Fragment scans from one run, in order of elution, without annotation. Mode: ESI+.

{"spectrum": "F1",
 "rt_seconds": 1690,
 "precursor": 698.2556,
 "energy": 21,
 "mz_array": [149.045, 177.819, 182.236, 221.084, 239.095, 295.103, 369.122, 698.256],
 "intensity_array": [32, 22, 21, 38, 54, 67, 47, 100]}

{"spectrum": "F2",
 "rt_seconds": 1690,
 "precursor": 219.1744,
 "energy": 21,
 "mz_array": [62.901, 73.999, 219.174],
 "intensity_array": [5, 4, 100]}

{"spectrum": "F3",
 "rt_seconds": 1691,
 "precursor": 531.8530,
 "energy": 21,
 "mz_array": [69.010, 82.985, 202.065, 330.329],
 "intensity_array": [61, 50, 100, 58]}

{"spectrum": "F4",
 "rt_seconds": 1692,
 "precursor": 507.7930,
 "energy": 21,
 "mz_array": [203.086, 256.796, 310.093, 507.793],
 "intensity_array": [100, 17, 19, 25]}

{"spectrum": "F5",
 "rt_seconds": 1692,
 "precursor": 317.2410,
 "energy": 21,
 "mz_array": [60.012, 102.128, 112.866, 112.954, 119.055, 125.847, 171.015, 186.902, 203.085],
 "intensity_array": [20, 66, 20, 19, 19, 19, 17, 18, 100]}

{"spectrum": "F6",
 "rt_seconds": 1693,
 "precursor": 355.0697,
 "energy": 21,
 "mz_array": [73.047, 119.135, 180.094, 184.939, 187.168, 197.793, 203.086, 264.260, 285.009, 355.070],
 "intensity_array": [18, 13, 11, 12, 11, 12, 67, 11, 17, 100]}

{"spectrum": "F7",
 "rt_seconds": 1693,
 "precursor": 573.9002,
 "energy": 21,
 "mz_array": [109.010, 153.072, 173.823, 203.085, 240.250],
 "intensity_array": [15, 15, 14, 100, 17]}

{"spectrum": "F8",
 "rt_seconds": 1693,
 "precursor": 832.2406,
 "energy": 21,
 "mz_array": [89.054, 156.939, 221.084, 255.921, 281.052, 285.009, 299.062, 344.977, 355.069, 356.070, 415.037, 429.088, 832.239],
 "intensity_array": [6, 6, 11, 6, 20, 8, 17, 6, 48, 6, 15, 7, 100]}

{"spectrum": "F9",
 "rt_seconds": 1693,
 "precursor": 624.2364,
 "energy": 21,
 "mz_array": [144.884, 154.071, 186.907, 221.084, 295.103, 335.317, 336.850, 347.714, 542.404, 561.805, 624.235],
 "intensity_array": [28, 28, 28, 35, 54, 30, 28, 28, 31, 33, 100]}

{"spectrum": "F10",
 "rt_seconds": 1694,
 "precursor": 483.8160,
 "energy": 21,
 "mz_array": [51.906, 60.035, 117.106, 133.995],
 "intensity_array": [72, 85, 96, 100]}

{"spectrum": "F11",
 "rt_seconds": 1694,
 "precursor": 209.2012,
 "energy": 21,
 "mz_array": [52.015, 97.931, 149.023, 209.201],
 "intensity_array": [1, 2, 2, 100]}

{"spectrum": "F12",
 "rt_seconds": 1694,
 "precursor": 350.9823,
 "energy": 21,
 "mz_array": [124.030, 125.043, 155.128, 203.085, 266.890, 291.933, 309.943, 339.124, 350.982],
 "intensity_array": [15, 15, 13, 100, 27, 20, 45, 15, 50]}

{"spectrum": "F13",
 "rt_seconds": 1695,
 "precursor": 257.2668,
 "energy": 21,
 "mz_array": [86.931, 144.888, 195.013, 257.267],
 "intensity_array": [6, 5, 7, 100]}

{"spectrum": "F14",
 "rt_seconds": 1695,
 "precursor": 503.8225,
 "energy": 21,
 "mz_array": [54.541, 58.625, 59.365, 60.293, 75.523, 81.471, 88.796, 94.792, 103.104, 129.451, 159.357, 165.208],
 "intensity_array": [84, 94, 66, 69, 80, 81, 100, 78, 79, 82, 72, 82]}

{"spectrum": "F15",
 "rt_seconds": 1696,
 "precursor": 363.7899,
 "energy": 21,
 "mz_array": [50.648, 54.790, 58.992, 60.444, 85.755, 96.711, 99.584, 105.565, 108.186, 115.602, 140.633, 147.766, 158.964, 207.587, 252.134],
 "intensity_array": [57, 56, 52, 62, 59, 52, 57, 59, 52, 65, 60, 58, 100, 58, 52]}

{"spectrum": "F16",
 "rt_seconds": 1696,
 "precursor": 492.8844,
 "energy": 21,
 "mz_array": [59.041, 60.078, 85.101, 102.128, 158.964, 220.933, 239.215, 270.278, 461.849, 492.885],
 "intensity_array": [5, 3, 5, 100, 11, 4, 3, 4, 4, 6]}

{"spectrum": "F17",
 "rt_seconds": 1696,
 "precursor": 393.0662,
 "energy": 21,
 "mz_array": [59.282, 59.651, 96.116, 114.524, 149.024, 150.027, 178.394],
 "intensity_array": [17, 23, 20, 20, 100, 43, 18]}

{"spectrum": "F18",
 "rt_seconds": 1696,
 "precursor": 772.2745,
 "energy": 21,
 "mz_array": [87.022, 124.913, 239.095, 527.853, 541.131, 772.273],
 "intensity_array": [40, 36, 37, 36, 32, 100]}

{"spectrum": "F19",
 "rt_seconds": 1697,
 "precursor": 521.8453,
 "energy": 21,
 "mz_array": [102.903, 133.034, 138.113, 182.134, 290.778, 368.862],
 "intensity_array": [91, 91, 100, 93, 100, 91]}

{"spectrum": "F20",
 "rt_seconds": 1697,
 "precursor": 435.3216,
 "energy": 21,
 "mz_array": [55.787, 60.425, 62.382, 68.878, 69.338, 74.564, 143.390, 259.167],
 "intensity_array": [93, 99, 84, 88, 89, 100, 97, 98]}

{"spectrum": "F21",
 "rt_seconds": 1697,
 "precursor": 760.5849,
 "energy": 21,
 "mz_array": [149.045, 184.073, 203.086, 239.095, 281.052, 299.062, 300.063, 301.062, 341.018, 355.070, 357.067, 359.029, 360.028, 361.027, 429.089, 431.088, 505.106, 760.584],
 "intensity_array": [48, 100, 96, 26, 26, 92, 27, 31, 29, 20, 34, 26, 21, 28, 22, 35, 29, 43]}

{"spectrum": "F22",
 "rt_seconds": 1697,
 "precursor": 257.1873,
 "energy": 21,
 "mz_array": [75.961, 96.038, 120.019, 172.133, 257.188],
 "intensity_array": [8, 9, 9, 8, 100]}

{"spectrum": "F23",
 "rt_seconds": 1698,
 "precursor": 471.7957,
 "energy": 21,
 "mz_array": [56.170, 58.625, 59.503, 59.817, 74.333, 88.030, 102.838, 107.154, 109.793, 125.757, 128.175, 132.169, 210.588, 240.399, 282.523, 318.907],
 "intensity_array": [82, 85, 81, 75, 88, 100, 89, 89, 89, 80, 81, 81, 92, 88, 87, 99]}

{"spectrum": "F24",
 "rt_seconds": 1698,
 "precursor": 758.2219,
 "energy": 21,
 "mz_array": [149.045, 167.055, 184.074, 203.085, 221.084, 225.043, 239.095, 281.051, 295.103, 299.062, 341.018, 355.070, 359.028, 415.036, 429.088, 503.106, 534.887, 758.221],
 "intensity_array": [8, 8, 4, 15, 8, 7, 9, 14, 3, 35, 4, 9, 19, 13, 17, 11, 3, 100]}

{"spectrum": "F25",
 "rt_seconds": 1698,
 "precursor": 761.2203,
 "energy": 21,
 "mz_array": [111.143, 111.860, 155.922, 157.062, 160.178, 176.854, 184.074, 251.733, 287.292, 410.737, 460.026, 620.244, 674.221, 761.222],
 "intensity_array": [8, 7, 7, 8, 8, 8, 31, 8, 9, 8, 8, 8, 8, 100]}

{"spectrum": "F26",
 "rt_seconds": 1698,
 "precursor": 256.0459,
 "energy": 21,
 "mz_array": [194.009, 256.046],
 "intensity_array": [68, 100]}

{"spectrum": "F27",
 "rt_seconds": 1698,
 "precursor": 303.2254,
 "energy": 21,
 "mz_array": [54.057, 78.893, 102.128, 142.166, 151.050, 202.078, 218.152, 258.176],
 "intensity_array": [24, 25, 93, 25, 23, 100, 30, 29]}

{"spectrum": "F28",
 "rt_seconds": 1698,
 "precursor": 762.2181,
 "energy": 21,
 "mz_array": [83.943, 136.925, 184.074, 196.200, 202.078, 368.358, 398.189, 762.216],
 "intensity_array": [19, 17, 100, 15, 70, 18, 19, 85]}

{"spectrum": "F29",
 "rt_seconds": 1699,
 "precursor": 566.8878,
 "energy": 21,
 "mz_array": [64.080, 81.944, 148.859, 162.901, 202.078, 203.083, 528.166, 557.178],
 "intensity_array": [19, 15, 15, 16, 100, 20, 17, 20]}

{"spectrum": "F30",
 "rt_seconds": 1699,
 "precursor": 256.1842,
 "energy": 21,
 "mz_array": [52.972, 54.895, 121.908, 128.859, 174.838, 194.009, 202.077, 216.111, 256.184],
 "intensity_array": [2, 1, 2, 2, 1, 12, 10, 1, 100]}

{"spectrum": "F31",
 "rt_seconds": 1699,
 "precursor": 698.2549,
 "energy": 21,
 "mz_array": [102.894, 149.045, 153.828, 178.027, 202.077, 203.084, 221.085, 225.043, 239.095, 259.814, 295.103, 369.121, 379.947, 396.143, 442.517, 698.256],
 "intensity_array": [16, 28, 19, 16, 100, 27, 47, 34, 31, 20, 22, 29, 17, 20, 19, 88]}

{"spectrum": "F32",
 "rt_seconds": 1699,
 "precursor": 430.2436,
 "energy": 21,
 "mz_array": [51.002, 55.905, 85.874, 114.139, 114.839, 125.851, 158.964, 177.948, 202.078, 233.052, 430.244],
 "intensity_array": [16, 15, 18, 15, 16, 19, 52, 17, 100, 17, 42]}

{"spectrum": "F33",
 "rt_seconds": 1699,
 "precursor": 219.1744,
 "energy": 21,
 "mz_array": [78.912, 202.078, 203.082, 216.845, 219.174],
 "intensity_array": [8, 36, 7, 6, 100]}

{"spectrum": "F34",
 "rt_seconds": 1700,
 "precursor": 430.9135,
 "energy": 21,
 "mz_array": [76.094, 95.037, 98.984, 158.964, 202.078, 244.094],
 "intensity_array": [14, 17, 21, 61, 100, 17]}

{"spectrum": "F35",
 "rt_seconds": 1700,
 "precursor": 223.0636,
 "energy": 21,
 "mz_array": [49.985, 68.927, 149.023, 202.078, 215.928, 223.063],
 "intensity_array": [15, 14, 23, 100, 15, 96]}

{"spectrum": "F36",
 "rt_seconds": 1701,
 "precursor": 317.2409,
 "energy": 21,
 "mz_array": [66.929, 67.941, 102.128, 132.007, 223.164, 224.849, 252.205],
 "intensity_array": [26, 28, 100, 30, 28, 28, 34]}

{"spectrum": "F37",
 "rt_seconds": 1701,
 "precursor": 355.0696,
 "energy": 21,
 "mz_array": [73.047, 96.013, 103.884, 203.085, 265.064, 301.133, 327.762, 355.070],
 "intensity_array": [16, 13, 14, 100, 12, 13, 12, 99]}

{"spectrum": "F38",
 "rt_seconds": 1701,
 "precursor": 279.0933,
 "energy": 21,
 "mz_array": [102.002, 149.023, 167.034, 279.093],
 "intensity_array": [7, 100, 35, 57]}

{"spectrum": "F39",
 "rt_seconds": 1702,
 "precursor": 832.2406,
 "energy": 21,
 "mz_array": [149.044, 153.860, 221.084, 255.280, 281.051, 299.062, 355.070, 415.038, 554.021, 572.139, 705.856, 832.240],
 "intensity_array": [6, 5, 19, 7, 12, 22, 57, 8, 6, 6, 6, 100]}

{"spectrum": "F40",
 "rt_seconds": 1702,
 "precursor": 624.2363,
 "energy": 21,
 "mz_array": [106.118, 221.083, 239.095, 295.103, 369.121, 384.251, 511.267, 607.213, 624.234],
 "intensity_array": [41, 84, 62, 72, 48, 43, 45, 50, 100]}

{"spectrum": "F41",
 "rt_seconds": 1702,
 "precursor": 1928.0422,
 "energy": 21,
 "mz_array": [203.085, 233.882, 284.837, 346.133, 469.425, 478.663, 616.890, 838.344, 903.872, 1323.423, 1451.543, 1486.485, 1725.281, 1773.910],
 "intensity_array": [100, 16, 13, 15, 14, 14, 15, 14, 14, 15, 14, 18, 15, 15]}

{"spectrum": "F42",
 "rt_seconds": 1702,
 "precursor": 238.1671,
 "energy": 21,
 "mz_array": [131.086, 132.089, 143.094, 238.167],
 "intensity_array": [26, 18, 7, 100]}

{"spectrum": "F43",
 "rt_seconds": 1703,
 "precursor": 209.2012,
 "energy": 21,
 "mz_array": [113.947, 203.017, 209.201],
 "intensity_array": [2, 2, 100]}

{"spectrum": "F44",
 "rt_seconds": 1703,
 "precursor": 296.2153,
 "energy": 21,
 "mz_array": [52.987, 90.977, 96.996, 125.107, 163.956, 207.185, 289.030, 296.215],
 "intensity_array": [7, 27, 6, 24, 7, 52, 7, 100]}

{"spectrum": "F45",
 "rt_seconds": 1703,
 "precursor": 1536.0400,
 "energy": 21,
 "mz_array": [167.168, 186.779, 196.183, 203.086, 355.474, 385.553, 604.856, 612.444, 1483.115],
 "intensity_array": [18, 18, 16, 100, 16, 16, 16, 18, 19]}

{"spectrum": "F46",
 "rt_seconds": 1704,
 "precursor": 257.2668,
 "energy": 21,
 "mz_array": [65.920, 67.012, 189.003, 195.013, 257.267],
 "intensity_array": [5, 7, 6, 6, 100]}

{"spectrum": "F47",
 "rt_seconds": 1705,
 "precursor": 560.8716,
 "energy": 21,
 "mz_array": [80.939, 87.045, 102.109, 133.169, 203.086, 304.332, 367.352, 504.444],
 "intensity_array": [14, 12, 12, 12, 100, 13, 14, 11]}

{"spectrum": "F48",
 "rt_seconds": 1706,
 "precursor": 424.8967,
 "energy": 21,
 "mz_array": [158.964, 166.145, 185.950, 203.085, 273.921, 288.921, 424.896],
 "intensity_array": [44, 18, 16, 100, 18, 17, 29]}

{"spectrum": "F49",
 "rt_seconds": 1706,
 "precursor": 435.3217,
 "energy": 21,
 "mz_array": [53.903, 69.910, 72.920, 76.058, 98.984, 116.104, 180.958, 289.101, 379.430, 428.902],
 "intensity_array": [68, 79, 87, 98, 100, 75, 72, 79, 92, 85]}

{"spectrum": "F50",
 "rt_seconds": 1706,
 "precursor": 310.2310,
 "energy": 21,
 "mz_array": [68.898, 90.977, 126.953, 129.898, 207.186, 310.231],
 "intensity_array": [18, 22, 16, 21, 37, 100]}

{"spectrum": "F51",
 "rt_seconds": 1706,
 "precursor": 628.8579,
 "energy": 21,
 "mz_array": [83.096, 102.050, 203.085, 226.072, 405.031, 619.449],
 "intensity_array": [20, 20, 100, 23, 21, 22]}

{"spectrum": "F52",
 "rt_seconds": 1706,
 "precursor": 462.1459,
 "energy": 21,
 "mz_array": [58.061, 108.871, 219.764, 244.239, 326.325],
 "intensity_array": [74, 100, 81, 83, 79]}

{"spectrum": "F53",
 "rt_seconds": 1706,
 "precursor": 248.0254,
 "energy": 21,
 "mz_array": [161.998, 174.973, 199.246, 248.025],
 "intensity_array": [15, 21, 13, 100]}

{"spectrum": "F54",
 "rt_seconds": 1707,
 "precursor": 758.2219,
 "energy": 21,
 "mz_array": [149.045, 167.056, 221.084, 225.044, 239.095, 263.908, 281.052, 299.062, 324.234, 341.018, 344.975, 355.070, 359.029, 415.037, 429.089, 471.677, 503.106, 758.222],
 "intensity_array": [5, 5, 7, 4, 6, 3, 11, 37, 4, 8, 3, 18, 16, 13, 14, 3, 14, 100]}

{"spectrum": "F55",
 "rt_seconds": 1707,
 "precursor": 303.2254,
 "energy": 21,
 "mz_array": [102.128, 111.095, 121.067, 199.764, 203.086, 268.869],
 "intensity_array": [36, 15, 17, 14, 100, 14]}

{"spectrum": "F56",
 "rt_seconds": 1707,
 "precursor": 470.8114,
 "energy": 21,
 "mz_array": [67.933, 103.880, 180.174, 203.085, 203.216, 276.166, 320.085, 395.869, 402.934, 440.485],
 "intensity_array": [18, 20, 18, 100, 17, 15, 17, 18, 18, 19]}

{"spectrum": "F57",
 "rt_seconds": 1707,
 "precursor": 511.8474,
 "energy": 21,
 "mz_array": [56.233, 70.889, 138.733, 226.422, 289.210, 401.623],
 "intensity_array": [88, 79, 95, 100, 88, 98]}

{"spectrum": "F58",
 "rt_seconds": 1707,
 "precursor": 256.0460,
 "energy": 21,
 "mz_array": [146.959, 194.009, 256.046],
 "intensity_array": [7, 66, 100]}

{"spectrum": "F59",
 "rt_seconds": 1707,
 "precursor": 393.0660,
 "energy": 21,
 "mz_array": [71.086, 133.882, 149.024, 150.027, 203.086, 280.143, 393.063],
 "intensity_array": [15, 12, 45, 20, 100, 14, 14]}

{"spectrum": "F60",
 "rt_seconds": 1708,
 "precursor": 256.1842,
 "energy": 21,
 "mz_array": [99.927, 148.043, 194.009, 256.184],
 "intensity_array": [2, 1, 11, 100]}

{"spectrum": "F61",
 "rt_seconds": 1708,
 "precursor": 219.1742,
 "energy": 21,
 "mz_array": [56.052, 73.015, 82.055, 219.174],
 "intensity_array": [6, 7, 6, 100]}

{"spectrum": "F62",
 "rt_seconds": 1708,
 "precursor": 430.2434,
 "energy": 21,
 "mz_array": [52.956, 91.052, 101.973, 108.866, 152.019, 158.964, 324.844, 360.029, 430.242],
 "intensity_array": [42, 40, 40, 45, 47, 100, 42, 53, 54]}

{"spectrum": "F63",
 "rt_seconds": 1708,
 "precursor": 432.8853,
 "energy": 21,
 "mz_array": [64.910, 89.889, 98.984, 148.178, 203.085, 203.779, 208.952, 319.015],
 "intensity_array": [22, 16, 18, 17, 100, 24, 19, 18]}

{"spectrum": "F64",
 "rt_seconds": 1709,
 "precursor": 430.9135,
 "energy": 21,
 "mz_array": [158.964, 203.085, 247.736, 254.174, 308.745, 310.022, 352.893, 369.730],
 "intensity_array": [39, 100, 14, 14, 15, 15, 14, 12]}

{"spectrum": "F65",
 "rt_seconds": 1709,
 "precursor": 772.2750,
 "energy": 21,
 "mz_array": [144.928, 195.194, 242.755, 317.301, 601.293, 772.271],
 "intensity_array": [52, 53, 57, 57, 59, 100]}

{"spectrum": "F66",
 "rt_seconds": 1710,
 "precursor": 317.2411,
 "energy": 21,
 "mz_array": [102.128, 203.086, 237.301, 244.109, 276.773],
 "intensity_array": [72, 100, 15, 18, 13]}

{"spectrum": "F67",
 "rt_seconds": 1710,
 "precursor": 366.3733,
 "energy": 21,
 "mz_array": [58.075, 75.054, 104.049, 156.186, 360.249, 366.373],
 "intensity_array": [9, 9, 9, 11, 8, 100]}

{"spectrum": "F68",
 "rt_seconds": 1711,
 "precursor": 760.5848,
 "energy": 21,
 "mz_array": [149.045, 184.073, 221.084, 239.095, 281.050, 282.053, 299.061, 300.062, 356.070, 357.068, 360.029, 410.505, 416.037, 417.034, 431.086, 505.106, 670.714, 760.584],
 "intensity_array": [46, 71, 33, 34, 36, 30, 100, 42, 27, 45, 28, 30, 31, 29, 35, 32, 25, 44]}

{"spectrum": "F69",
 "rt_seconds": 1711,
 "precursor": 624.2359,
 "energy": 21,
 "mz_array": [83.087, 191.824, 221.084, 239.095, 295.103, 323.183, 337.147, 369.123, 624.235],
 "intensity_array": [43, 45, 100, 56, 97, 49, 53, 52, 91]}

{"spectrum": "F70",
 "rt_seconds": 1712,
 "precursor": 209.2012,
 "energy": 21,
 "mz_array": [69.041, 92.917, 100.054, 202.078, 209.201],
 "intensity_array": [2, 2, 2, 7, 100]}

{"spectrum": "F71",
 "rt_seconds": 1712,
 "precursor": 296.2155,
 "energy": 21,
 "mz_array": [90.977, 125.107, 127.065, 202.078, 207.186, 275.143, 296.215],
 "intensity_array": [9, 24, 6, 35, 46, 6, 100]}

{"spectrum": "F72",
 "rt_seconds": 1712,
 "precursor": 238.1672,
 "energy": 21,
 "mz_array": [59.922, 60.897, 80.065, 131.085, 132.089, 202.078, 203.083, 221.044, 221.187, 238.167],
 "intensity_array": [6, 7, 7, 20, 21, 32, 7, 7, 7, 100]}

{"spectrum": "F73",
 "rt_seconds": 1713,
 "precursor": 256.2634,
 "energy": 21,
 "mz_array": [194.009, 195.011, 202.078, 203.084, 256.263],
 "intensity_array": [7, 1, 6, 1, 100]}

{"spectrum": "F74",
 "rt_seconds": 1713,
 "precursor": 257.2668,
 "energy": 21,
 "mz_array": [153.904, 202.077, 257.267],
 "intensity_array": [6, 31, 100]}

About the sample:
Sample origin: Homo sapiens; human cytomegalovirus
MS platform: Thermo Orbitrap Exploris 240
Study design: Human foreskin fibroblasts infected with HCMV were treated with the viral DNA synthesis inhibitor phosphonoacetic acid or water vehicle. The study tests whether late viral gene expression is required for the increase in phosphatidylcholine lipids seen in infection.
Sample: method: positive mode, reversed phase C18; strain: primary human foreskin fibroblasts (HFF); treatment: HCMV infection with vehicle (water); material: cultured primary fibroblast cells; time: 72 hours post infection
Title: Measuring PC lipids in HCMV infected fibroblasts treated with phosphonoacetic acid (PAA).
